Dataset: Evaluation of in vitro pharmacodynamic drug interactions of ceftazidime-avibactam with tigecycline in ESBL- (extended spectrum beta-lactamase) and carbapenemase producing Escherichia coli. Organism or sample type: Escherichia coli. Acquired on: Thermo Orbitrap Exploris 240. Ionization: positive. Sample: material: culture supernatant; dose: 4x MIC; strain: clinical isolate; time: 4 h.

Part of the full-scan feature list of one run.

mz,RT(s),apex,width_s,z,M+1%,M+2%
352.1630,232,6.6e5,14,-,-,-
196.0967,233,5.7e5,19,-,-,-
160.1330,234,2.7e6,8,-,-,-
120.0806,235,1.4e6,5,-,-,-
627.4068,235,1.2e6,13,1,45,-
106.0497,235,5.5e5,82,-,-,-
74.0599,236,6.2e5,38,-,-,-
639.4050,237,7.0e5,16,1,27,-
271.1763,238,1.3e6,18,-,-,-
131.1177,239,2.1e6,17,-,-,-
542.3542,239,2.0e6,18,1,29,-
779.5126,239,6.5e5,11,-,-,-
548.2839,240,8.7e5,27,-,-,-
380.2177,242,5.5e5,25,-,-,-
426.2020,243,1.5e6,24,-,-,-
229.2010,243,1.1e6,11,-,-,-
122.0810,243,5.5e6,74,-,-,-
739.4783,243,1.2e6,19,1,25,-
348.1950,243,1.1e6,15,-,-,-
532.3098,243,9.9e5,25,-,-,-
442.2657,244,1.3e6,20,-,-,-
454.2656,245,7.1e5,18,-,-,-
738.4748,246,2.7e6,18,-,-,-
120.0807,246,2.4e6,11,-,-,-
576.3413,246,1.2e6,16,-,-,-
137.0456,248,1.5e6,11,-,-,-
531.2196,248,6.2e5,10,-,-,-
339.1660,249,3.0e6,18,-,-,-
497.2349,249,2.5e6,9,1,24,-
84.0807,249,5.7e5,7,-,-,-
431.2292,249,5.4e5,13,-,-,-
327.2104,251,3.3e6,43,1,10,-
229.1993,251,1.9e6,12,-,-,-
751.5064,251,1.3e6,13,1,55,-
510.2663,251,1.2e6,8,1,25,-
273.1554,251,6.7e5,19,-,-,-
242.1942,251,5.4e5,6,-,-,-
374.2281,253,6.4e5,5,-,-,-
316.2228,254,4.0e6,4,-,-,-
237.1344,254,9.8e5,4,-,-,-
624.3858,255,5.7e5,14,-,-,-
635.4117,256,3.9e6,17,1,39,-
416.2152,256,1.0e6,14,-,-,-
656.3645,256,8.5e5,16,1,49,-
554.3541,256,8.1e5,20,-,-,-
591.3524,256,6.5e5,14,-,-,-
74.0711,257,4.7e6,8,-,-,-
183.1490,257,2.0e6,26,-,-,-
251.1365,257,2.0e6,20,-,-,-
578.3212,257,1.2e6,24,-,-,-
583.3918,257,1.2e6,8,1,25,-
467.2971,257,9.7e5,7,-,-,-
587.3868,258,1.4e6,7,-,-,-
432.1891,258,1.2e6,9,1,27,-
669.3960,258,1.0e6,9,1,33,-
539.3181,259,6.1e6,24,1,30,-
120.0806,259,5.8e6,12,-,-,-
267.1103,259,8.3e5,12,-,-,-
270.1812,259,7.3e5,9,-,-,-
229.1641,260,4.6e6,23,-,-,-
457.3016,260,3.7e6,38,1,27,-
229.2019,260,3.5e6,22,-,-,-
543.3603,260,1.0e6,7,-,-,-
558.3125,260,6.4e5,19,-,-,-
361.1949,261,2.0e6,46,-,-,-
132.0983,261,8.8e5,13,-,-,-
229.1050,262,2.6e6,11,-,-,-
229.2457,262,1.1e6,13,-,-,-
562.3260,262,8.3e5,16,-,-,-
574.3798,262,5.3e5,7,-,-,-
229.1078,263,3.5e6,16,-,-,-
229.1716,263,1.2e6,20,-,-,-
229.1290,263,9.2e5,12,-,-,-
229.1662,264,3.6e6,12,-,-,-
229.1402,264,2.5e6,13,-,-,-
181.0970,264,1.0e6,14,-,-,-
607.3803,264,8.8e5,16,-,-,-
229.1796,264,6.9e5,6,-,-,-
229.1228,264,5.9e5,24,-,-,-
229.1867,264,5.7e5,20,-,-,-
334.1793,266,1.1e6,7,-,-,-
346.2332,266,7.1e5,13,-,-,-
591.3523,266,6.3e5,13,-,-,-
742.4697,267,1.9e6,15,1,47,-
620.3643,267,7.1e5,20,1,48,-
243.1831,268,1.5e6,9,-,-,-
225.1598,269,3.7e6,13,1,18,-
698.4437,269,2.6e6,18,-,-,-
417.2163,269,2.5e6,15,-,-,-
711.4751,269,1.8e6,9,1,35,-
72.0806,269,1.8e6,11,-,-,-
212.0740,269,1.5e6,15,1,25,-
562.3700,269,1.0e6,31,-,-,-
559.3805,269,1.0e6,15,-,-,-
701.4430,269,9.2e5,20,-,-,-
297.1554,269,7.2e5,13,-,-,-
74.0599,269,5.5e5,16,-,-,-
358.2083,270,1.6e6,9,1,20,-
139.1189,270,1.5e6,21,-,-,-
755.5014,270,1.3e6,8,1,38,-
508.2525,270,1.0e6,10,-,-,-
229.1361,270,7.3e5,8,-,-,-
229.1484,270,4.1e6,7,-,-,-
229.2030,270,1.9e6,14,-,-,-
158.0963,270,1.5e6,9,-,-,-
221.0919,270,1.3e6,15,-,-,-
166.0810,270,6.2e5,4,-,-,-
214.0863,271,1.8e6,9,1,13,-
699.4466,271,9.7e5,19,-,-,-
714.4746,271,5.9e5,13,-,-,-
229.1095,272,8.7e5,7,-,-,-
424.2634,272,8.0e5,23,-,-,-
188.0705,272,6.0e5,6,-,-,-
173.1283,273,3.7e6,14,1,14,-
663.4275,273,2.1e6,12,1,31,-
103.0541,273,1.1e6,5,-,-,-
433.2441,273,7.1e5,16,-,-,-
201.1233,274,4.0e6,13,1,13,-
473.2965,274,3.6e6,19,1,23,-
166.0804,274,1.1e6,7,-,-,-
263.1282,274,9.7e5,11,-,-,-
552.2785,274,9.2e5,23,1,33,-
536.3048,274,8.5e5,21,-,-,-
492.2787,274,7.3e5,18,-,-,-
423.2599,275,3.2e6,28,-,-,-
392.2177,275,2.4e6,20,1,24,-
295.1759,275,2.2e6,48,1,16,37
287.1711,275,2.2e6,21,1,18,-
530.3542,275,1.9e6,32,1,33,-
302.2071,275,1.7e6,17,1,26,-
297.1264,275,8.1e5,10,-,-,-
685.4093,275,6.1e5,19,-,-,-
399.2712,275,6.0e5,4,-,-,-
295.1528,275,5.3e5,5,-,-,-
626.3750,276,2.1e6,11,-,-,-
130.0973,276,6.9e5,10,-,-,-
132.0807,276,5.6e5,24,-,-,-
167.0832,277,9.0e5,7,-,-,-
732.4274,277,8.2e5,13,-,-,-
218.1578,277,5.7e5,16,-,-,-
72.0806,279,2.1e6,13,-,-,-
120.0765,279,6.0e5,9,-,-,-
354.2130,279,5.6e5,12,-,-,-
104.0527,279,5.3e5,20,-,-,-
311.1023,280,5.6e6,10,1,18,-
103.0541,280,2.5e6,6,-,-,-
589.3219,280,1.4e6,7,1,30,-
136.0755,280,1.2e6,10,-,-,-
627.3777,280,8.0e5,9,-,-,-
358.1603,280,5.4e5,11,-,-,-
523.3120,281,3.3e6,11,1,27,-
564.3385,281,1.4e6,14,1,55,-
333.1205,281,8.1e5,10,-,-,-
296.1621,281,7.8e5,12,-,-,-
666.3330,281,7.1e5,9,-,-,-
60.0443,281,5.5e5,21,-,-,-
546.3490,282,2.7e6,17,1,27,-
557.2961,282,2.1e6,11,1,38,-
523.2394,282,1.1e6,14,1,44,-
136.0745,282,8.3e5,6,-,-,-
566.2710,282,8.2e5,7,-,-,-
263.1978,283,2.1e6,17,-,-,-
600.3229,283,1.4e6,15,-,-,-
207.0875,283,1.3e6,16,-,-,-
557.3648,283,8.1e5,4,-,-,-
429.2702,283,6.8e5,13,-,-,-
538.2584,283,6.3e5,17,-,-,-
452.2500,283,5.8e5,9,-,-,-
370.1736,283,6.2e6,12,1,15,-
354.1995,283,4.5e6,16,1,13,-
542.3543,283,1.4e6,15,-,-,-
577.3416,283,8.2e5,17,-,-,-
355.2335,283,7.4e5,19,-,-,-
187.1440,284,3.1e6,12,-,-,-
263.1533,284,2.0e6,17,-,-,-
580.3334,284,1.9e6,31,-,-,-
263.1165,284,9.6e5,18,-,-,-
443.2496,284,8.1e5,12,-,-,-
132.1070,284,6.8e5,8,-,-,-
586.3076,284,6.7e5,12,-,-,-
131.0490,285,4.1e6,12,1,10,-
166.0916,285,2.8e6,9,-,-,-
288.1485,285,2.4e6,12,-,-,-
166.1151,285,1.5e6,12,-,-,-
166.0932,285,1.4e6,11,-,-,-
612.3051,285,1.1e6,25,-,-,-
166.0824,286,5.2e6,8,-,-,-
491.2859,286,5.2e6,15,1,27,-
103.0541,286,3.7e6,6,-,-,-
314.2071,286,2.9e6,26,1,18,-
229.1484,286,2.5e6,7,-,-,-
537.2548,286,2.4e6,17,-,-,-
149.0595,287,6.1e6,15,1,14,-
264.1516,287,1.2e6,10,-,-,-
471.2918,287,8.9e5,15,-,-,-
192.1018,287,8.2e5,24,-,-,-
267.1103,287,8.2e5,17,-,-,-
301.0946,288,4.2e6,14,-,-,-
285.1207,288,3.7e6,12,1,19,-
126.1007,288,2.7e6,14,-,-,-
